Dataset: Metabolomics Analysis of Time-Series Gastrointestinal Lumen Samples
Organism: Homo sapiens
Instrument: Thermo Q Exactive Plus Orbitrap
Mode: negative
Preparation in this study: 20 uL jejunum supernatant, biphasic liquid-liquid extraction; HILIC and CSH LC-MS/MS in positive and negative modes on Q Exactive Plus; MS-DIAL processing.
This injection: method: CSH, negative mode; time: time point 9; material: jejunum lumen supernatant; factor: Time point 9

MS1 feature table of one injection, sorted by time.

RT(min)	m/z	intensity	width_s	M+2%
0.05	132.866	1.4e5	4	-
0.06	135.034	1.6e5	3	-
0.06	213.136	1.0e5	4	-
0.07	217.037	7.6e4	4	-
0.08	123.900	3.7e5	10	-
0.09	212.926	2.9e5	3	-
0.09	211.226	1.9e5	4	-
0.10	114.934	3.9e5	7	-
0.10	434.859	1.1e5	12	-
0.12	136.935	9.4e4	3	-
0.13	137.026	2.5e5	8	-
0.13	215.080	7.6e4	5	-
0.14	212.096	1.8e5	4	-
0.15	211.226	1.7e5	2	-
0.15	434.930	8.8e4	4	-
0.17	212.133	8.3e5	2	-
0.17	215.081	7.2e4	4	-
0.18	297.996	8.2e4	9	-
0.20	114.934	6.1e5	6	-
0.21	212.104	1.0e5	4	-
0.21	212.025	9.9e4	4	-
0.21	300.911	8.2e4	3	-
0.22	238.869	1.2e5	9	-
0.23	370.867	1.1e5	3	-
0.23	212.045	1.0e5	10	-
0.23	197.047	8.7e4	14	-
0.24	137.026	2.8e5	4	-
0.24	246.980	1.2e5	14	-
0.26	114.934	6.4e5	6	-
0.26	364.888	8.4e4	1	-
0.27	116.927	2.6e5	6	-
0.27	214.065	1.5e5	5	-
0.27	311.167	1.4e5	9	-
0.27	158.869	1.3e5	7	-
0.27	142.039	9.2e4	9	-
0.27	139.005	2.1e5	3	-
0.27	167.835	8.8e4	5	-
0.28	147.945	1.3e5	13	-
0.28	220.955	1.2e5	9	-
0.28	160.867	1.1e5	6	-
0.28	469.263	8.6e4	12	-
0.29	212.127	6.5e5	2	-
0.29	199.169	1.1e5	3	-
0.29	137.026	2.3e5	3	-
0.30	209.933	1.3e5	9	-
0.30	236.869	8.5e4	3	-
0.32	213.021	1.3e5	8	-
0.32	137.026	2.3e5	2	-
0.33	298.129	7.6e4	2	-
0.34	433.042	4.7e5	1	-
0.35	212.099	1.9e5	4	-
0.35	213.135	1.3e5	6	-
0.36	369.239	3.5e5	2	-
0.36	258.920	3.1e5	2	-
0.36	290.902	2.1e5	2	-
0.36	238.910	1.8e5	2	-
0.36	160.867	1.4e5	4	-
0.37	123.900	7.8e5	15	-
0.37	429.047	7.6e5	2	-
0.37	137.021	7.2e5	1	-
0.37	447.058	6.1e5	1	-
0.37	337.091	6.0e5	1	-
0.37	363.097	5.5e5	1	-
0.37	395.096	5.1e5	1	-
0.37	403.032	5.0e5	1	-
0.37	128.033	3.8e5	1	-
0.37	198.953	3.2e5	2	-
0.37	134.863	2.4e5	3	-
0.37	135.043	2.4e5	2	-
0.37	212.051	2.2e5	21	-
0.37	127.895	1.4e5	2	-
0.37	195.809	7.4e5	2	-
0.37	246.006	6.3e5	2	-
0.37	577.063	5.6e5	2	-
0.37	270.990	5.5e5	2	-
0.37	199.803	5.0e5	2	-
0.37	129.017	4.6e5	2	-
0.37	134.893	4.6e5	2	-
0.37	317.032	4.6e5	1	-
0.37	437.143	4.2e5	2	-
0.37	132.866	4.1e5	4	-
0.37	529.133	3.5e5	2	-
0.37	193.049	2.0e5	2	-
0.37	161.023	1.9e5	2	-
0.37	485.107	1.4e5	3	-
0.37	251.055	1.2e5	2	-
0.37	209.044	1.1e5	3	-
0.38	204.980	8.1e5	2	-
0.38	283.027	7.3e5	1	-
0.38	230.995	6.5e5	2	-
0.38	258.990	5.7e5	2	-
0.38	257.011	5.6e5	1	-
0.38	380.990	5.3e5	2	-
0.38	522.258	4.5e5	1	-
0.38	242.995	4.5e5	2	-
0.38	506.263	3.9e5	2	-
0.38	273.155	3.5e5	3	-
0.38	137.034	3.3e5	2	-
0.38	187.096	3.1e5	3	-
0.38	125.898	2.8e5	14	-
0.38	367.011	2.5e5	2	-
0.38	301.001	2.1e5	2	-
0.38	285.006	2.1e5	2	-
0.38	143.070	1.2e5	6	-
0.39	568.292	7.8e5	2	-
0.39	141.000	7.4e5	19	-
0.39	496.271	7.1e5	1	-
0.39	203.000	6.3e5	2	-
0.39	437.052	5.1e5	2	-
0.39	116.933	5.0e5	18	-
0.39	293.174	4.2e5	2	-
0.39	116.075	3.2e5	2	-
0.39	124.572	3.0e5	2	-
0.39	169.832	2.6e5	3	-
0.39	245.149	2.4e5	2	-
0.39	186.112	2.3e5	3	-
0.39	167.835	2.1e5	3	-
0.39	121.028	2.0e5	4	-
0.39	171.830	1.8e5	2	-
0.39	129.054	1.6e5	3	-
0.39	539.136	7.9e4	2	-
0.40	114.934	7.8e5	12	-
0.40	501.285	2.6e5	1	-
0.40	130.085	8.0e5	1	-
0.40	215.031	4.6e5	2	-
0.40	323.097	3.5e5	2	-
0.40	253.092	3.0e5	2	-
0.40	337.112	2.5e5	1	-
0.40	368.133	1.9e5	2	-
0.40	358.149	1.7e5	3	-
0.40	381.080	7.4e4	3	-
0.41	398.071	8.1e5	2	-
0.41	180.065	6.7e5	2	-
0.41	352.102	6.6e5	2	-
0.41	377.271	5.9e5	2	-
0.41	243.061	5.8e5	2	-
0.41	173.044	5.5e5	4	-
0.41	341.063	5.4e5	2	-
0.41	307.081	5.1e5	2	-
0.41	497.107	3.9e5	2	-
0.41	253.070	3.8e5	3	-
0.41	267.107	3.7e5	2	-
0.41	197.066	3.5e5	2	-
0.41	161.044	3.0e5	2	-
0.41	237.060	3.0e5	1	-
0.41	495.091	2.9e5	3	-
0.41	355.102	2.5e5	2	-
0.41	289.069	2.5e5	3	-
0.41	379.081	2.3e5	2	-
0.41	181.070	2.1e5	2	-
0.41	467.117	2.1e5	2	-
0.41	256.235	1.9e5	2	-
0.41	323.075	1.9e5	1	-
0.41	471.127	1.9e5	4	-
0.41	347.075	1.6e5	2	-
0.41	293.087	1.5e5	2	-
0.41	276.110	1.4e5	2	-
0.41	213.133	1.4e5	18	-
0.41	470.115	1.3e5	4	-
0.41	377.097	1.0e5	2	-
0.42	219.050	8.3e5	2	-
0.42	234.974	4.3e5	1	-
0.42	211.082	4.2e5	2	-
0.42	350.086	3.8e5	2	-
0.42	157.085	2.8e5	4	-
0.42	341.086	1.7e5	2	-
0.42	147.945	1.6e5	2	-
0.42	151.038	1.4e5	6	-
0.43	151.057	3.9e5	4	-
0.43	138.986	2.1e5	4	-
0.43	135.034	2.1e5	22	-
0.43	291.006	1.5e5	2	-
0.43	213.018	1.3e5	5	-
0.43	212.021	4.8e5	3	-
0.43	212.096	2.1e5	11	-
0.43	130.942	1.5e5	2	-
0.43	348.070	1.1e5	3	-
0.43	487.303	1.1e5	3	-
0.43	224.037	1.0e5	2	-
0.44	568.292	2.1e5	3	-
0.44	215.081	1.1e5	5	-
0.45	446.289	7.1e5	2	-
0.45	164.070	6.7e5	5	-
0.45	225.159	5.5e5	2	-
0.45	285.180	5.2e5	2	-
0.45	242.175	5.1e5	3	-
0.45	469.112	5.0e5	3	-
0.45	546.302	5.0e5	2	-
0.45	378.100	4.4e5	3	-
0.45	423.001	3.6e5	2	-
0.45	153.054	3.1e5	3	-
0.45	287.055	3.1e5	4	-
0.45	349.091	2.5e5	5	-
0.45	203.081	2.4e5	5	-
0.45	245.138	2.3e5	2	-
0.45	485.143	2.3e5	2	-
0.45	184.042	2.2e5	3	-
0.45	201.112	1.9e5	2	-
0.45	146.023	1.7e5	4	-
0.45	209.003	1.6e5	5	-
0.45	415.101	1.4e5	2	-
0.46	305.159	4.3e5	2	-
0.46	352.084	4.2e5	2	-
0.46	240.134	3.0e5	2	-
0.46	317.065	2.9e5	2	-
0.46	470.286	2.9e5	3	-
0.46	121.028	2.9e5	3	-
0.46	156.989	2.7e5	5	-
0.46	244.063	2.4e5	3	-
0.46	291.144	1.7e5	1	-
0.46	124.572	8.3e5	3	-
0.46	897.617	8.2e5	2	-
0.46	465.320	4.6e5	2	-
0.46	124.574	3.9e5	2	-
0.46	199.132	2.4e5	2	-
0.46	141.047	9.4e4	5	-
0.46	157.014	7.7e4	3	-
0.47	580.290	8.3e5	3	-
0.47	554.313	6.7e5	2	-
0.47	516.292	6.0e5	3	-
0.47	612.310	5.8e5	3	-
0.47	377.271	4.0e5	3	-
0.47	512.302	3.8e5	1	-
0.47	694.313	2.5e5	2	-
0.47	309.169	2.4e5	2	-
0.47	124.822	2.0e5	2	-
0.47	135.043	1.9e5	2	-
0.47	662.292	9.9e4	2	-
0.47	598.294	8.8e4	2	-
0.47	159.974	7.4e4	3	-
0.48	293.174	6.9e5	2	-
0.48	509.309	3.4e5	2	-
0.48	144.044	3.0e5	2	-
0.48	213.148	9.1e4	2	-
0.48	123.043	8.0e4	4	-
0.49	138.018	3.6e5	2	-
0.49	285.039	2.8e5	4	-
0.49	315.135	2.2e5	2	-
0.49	373.009	2.1e5	5	-
0.49	311.055	1.5e5	8	-
0.49	272.128	1.2e5	3	-
0.49	341.086	1.1e5	4	-
0.50	513.287	2.1e5	2	-
0.50	398.071	1.2e5	3	-
0.51	353.086	5.5e5	16	-
0.51	150.000	1.7e5	2	-
0.51	480.277	1.3e5	2	-
0.52	551.302	6.4e5	2	-
0.52	239.128	1.7e5	2	-
0.52	215.081	9.2e4	8	-
0.52	313.118	6.6e5	3	-
0.52	167.060	2.2e5	1	-
0.52	309.206	1.1e5	2	-
0.52	358.993	1.0e5	3	-
0.52	146.964	9.4e4	5	-
0.53	143.106	7.2e5	2	-
0.53	155.106	3.7e5	2	-
0.53	538.318	3.5e5	2	-
0.53	631.383	2.5e5	2	-
0.53	549.287	2.4e5	1	-
0.53	343.044	1.1e5	2	-
0.55	540.334	7.6e5	2	-
0.55	212.048	8.4e4	4	-
0.55	249.148	4.6e5	2	-
0.55	375.240	2.4e5	2	-
0.55	211.226	1.8e5	4	-
0.56	176.948	6.5e5	43	-
0.56	335.221	3.4e5	4	-
0.56	156.942	3.2e5	53	-
0.56	143.048	3.1e5	2	-
0.56	212.925	3.0e5	5	-
0.56	175.951	1.3e5	11	-
0.57	541.318	1.7e5	4	-
0.58	311.221	7.4e5	3	-
0.58	169.122	5.2e5	3	-
0.58	275.164	2.3e5	2	-
0.58	312.897	1.1e5	6	-
0.58	370.867	1.1e5	9	-
0.58	158.937	9.0e4	4	-
0.58	297.996	8.4e4	4	-
0.58	227.200	8.0e4	2	-
0.58	288.907	3.1e5	14	-
0.58	364.888	1.1e5	2	-
0.58	268.900	9.2e4	4	-
0.59	234.919	3.7e5	54	-
0.59	445.185	3.1e5	2	-
0.59	558.318	2.0e5	3	-
0.59	287.910	1.4e5	3	-
0.59	137.026	1.1e5	4	-
0.59	309.152	8.4e4	4	-
0.60	359.183	1.6e5	2	-
0.60	177.947	9.0e4	4	-
0.61	143.023	8.8e4	3	-
0.61	309.206	2.5e5	4	-
0.62	239.058	2.3e5	2	-
0.63	471.116	1.6e5	2	-
0.63	418.911	1.3e5	2	-
0.63	125.898	1.0e5	3	-
0.63	293.211	3.0e5	2	-
0.63	323.221	1.5e5	2	-
0.63	194.904	1.2e5	10	-
0.65	329.211	1.3e5	2	-
0.66	183.137	4.7e5	4	-
0.66	139.005	2.1e5	9	-
0.66	214.064	1.3e5	4	-
0.66	421.234	9.5e4	3	-
0.66	132.866	9.5e4	9	-
0.67	207.138	1.5e5	2	-
0.67	166.031	1.4e5	8	-
0.67	291.195	1.3e5	2	-
0.67	315.252	1.2e5	2	-
0.67	215.080	7.3e4	9	-
0.67	551.302	2.2e5	2	-
0.67	191.106	9.4e4	3	-
0.68	481.297	1.9e5	3	-
0.68	323.167	1.1e5	4	-
0.69	116.927	2.3e5	49	-
0.69	414.885	1.7e5	2	-
0.69	271.226	1.7e5	2	-
0.69	396.929	1.6e5	13	-
0.69	236.970	9.2e4	2	-
0.69	496.889	9.1e4	4	-
0.69	300.911	9.1e4	7	-
0.69	445.220	8.2e4	11	-
0.70	279.162	2.7e5	3	-
0.70	137.026	2.6e5	7	-
0.70	309.173	5.8e5	2	-
0.70	201.024	1.1e5	5	-
0.70	474.851	9.4e4	6	-
0.70	234.870	9.1e4	3	-
0.71	329.211	6.6e5	1	-
0.71	393.170	3.0e5	3	-
0.71	222.951	8.0e4	19	-
0.72	485.132	5.6e5	3	-
0.72	213.022	1.1e5	3	-
0.72	242.984	9.2e4	2	-
0.73	369.125	2.7e5	3	-
0.73	144.973	2.3e5	44	-
0.73	246.980	1.1e5	6	-
0.73	399.273	1.6e5	2	-
0.73	213.133	1.2e5	6	-
0.73	143.976	9.8e4	8	-
0.75	229.180	7.7e5	2	-
0.75	311.221	2.7e5	2	-
0.75	139.005	2.6e5	2	-
0.75	236.915	2.2e5	8	-
0.75	535.308	1.8e5	3	-
0.75	212.099	1.8e5	11	-
0.75	238.869	1.1e5	8	-
0.75	290.903	9.3e4	7	-
0.75	238.910	8.7e4	15	-
0.75	271.227	7.2e5	2	-
0.75	185.153	7.1e5	2	-
0.75	197.153	6.4e5	2	-
0.75	171.137	2.9e5	2	-
0.75	521.328	2.7e5	2	-
0.75	430.869	2.6e5	2	-
0.75	319.226	2.4e5	1	-
0.75	212.050	2.0e5	5	-
0.75	178.943	1.7e5	7	-
0.75	183.011	1.5e5	4	-
0.75	195.137	1.3e5	1	-
0.75	279.231	1.1e5	3	-
0.76	428.871	3.4e5	2	-
0.76	313.237	2.7e5	2	-
0.76	199.169	1.4e5	2	-
0.77	139.038	2.4e5	3	-
0.77	368.245	1.6e5	4	-
0.77	445.220	1.0e5	3	-
0.78	137.026	2.5e5	3	-
0.78	469.263	1.1e5	4	-
0.78	142.039	7.7e4	5	-
0.79	212.051	2.1e5	8	-
0.79	116.971	2.2e5	22	-
0.79	135.034	1.9e5	13	-
0.79	215.081	9.2e4	2	-
0.80	246.980	1.2e5	10	-
0.81	254.960	2.6e5	46	-
0.81	310.901	2.3e5	38	-
0.81	316.922	8.5e4	9	-
0.81	294.886	8.6e4	11	-
0.81	496.888	7.3e4	13	-
0.82	137.026	2.3e5	5	-
0.83	212.040	9.6e4	3	-
0.83	212.108	9.3e4	12	-
0.84	212.013	5.5e5	2	-
0.84	358.944	1.1e5	4	-
0.84	220.955	1.0e5	1	-
0.84	141.018	7.3e4	3	-
0.85	374.893	1.9e5	30	-
0.86	213.022	1.2e5	9	-
0.86	135.034	1.9e5	4	-
0.86	269.211	1.0e5	3	-
0.87	327.179	1.2e5	4	-
0.87	336.908	1.0e5	3	-
0.87	370.867	8.8e4	9	-
0.88	352.927	1.1e5	3	-
0.88	215.081	7.7e4	5	-
0.88	212.926	2.1e5	3	-
0.88	240.869	1.5e5	10	-
